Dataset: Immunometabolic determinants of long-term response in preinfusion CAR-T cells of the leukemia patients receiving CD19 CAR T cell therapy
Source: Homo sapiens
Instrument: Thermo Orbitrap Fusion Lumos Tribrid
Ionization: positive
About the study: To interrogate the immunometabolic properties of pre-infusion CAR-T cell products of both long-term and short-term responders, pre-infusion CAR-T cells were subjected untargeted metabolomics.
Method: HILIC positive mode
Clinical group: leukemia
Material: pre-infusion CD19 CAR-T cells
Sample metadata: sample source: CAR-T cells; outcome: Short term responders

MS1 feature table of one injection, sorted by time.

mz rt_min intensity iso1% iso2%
172.0968 0.67 9.6e4 - -
316.1756 0.67 9.4e4 - -
158.0963 0.67 8.7e4 - -
114.0913 0.67 9.6e5 - -
139.9878 0.67 9.0e5 - -
194.9973 0.67 7.2e5 - -
214.1437 0.67 5.2e5 - -
74.0987 0.67 4.0e5 - -
397.9629 0.67 2.5e5 - -
435.1794 0.67 2.2e5 - -
169.0018 0.67 2.0e5 - -
212.9914 0.67 1.7e5 - -
212.1281 0.67 1.6e5 - -
126.9720 0.67 1.6e5 - -
223.9264 0.67 1.5e5 - -
396.9789 0.67 1.4e5 - -
242.1752 0.67 1.2e5 - -
269.1384 0.67 1.2e5 - -
93.0698 0.67 1.2e5 - -
355.9524 0.67 1.1e5 - -
294.2064 0.67 1.1e5 - -
240.1960 0.67 1.0e5 - -
330.2641 0.67 9.8e4 - -
341.1957 0.67 9.5e4 - -
168.1382 0.67 9.2e4 - -
171.1127 0.67 8.6e4 - -
364.2332 0.67 8.5e4 - -
206.1400 0.69 1.7e5 - -
228.1237 0.69 1.4e5 - -
120.0808 0.69 1.0e5 - -
151.9790 0.69 9.4e4 - -
367.2113 0.69 8.8e4 - -
113.1072 0.70 9.3e5 - -
204.1243 0.70 3.6e5 - -
154.0863 0.70 1.5e5 - -
228.0198 0.70 4.4e5 - -
438.9895 0.70 1.3e5 - -
134.0964 0.70 1.3e5 - -
164.1069 0.70 1.3e5 - -
207.1591 0.70 1.0e5 - -
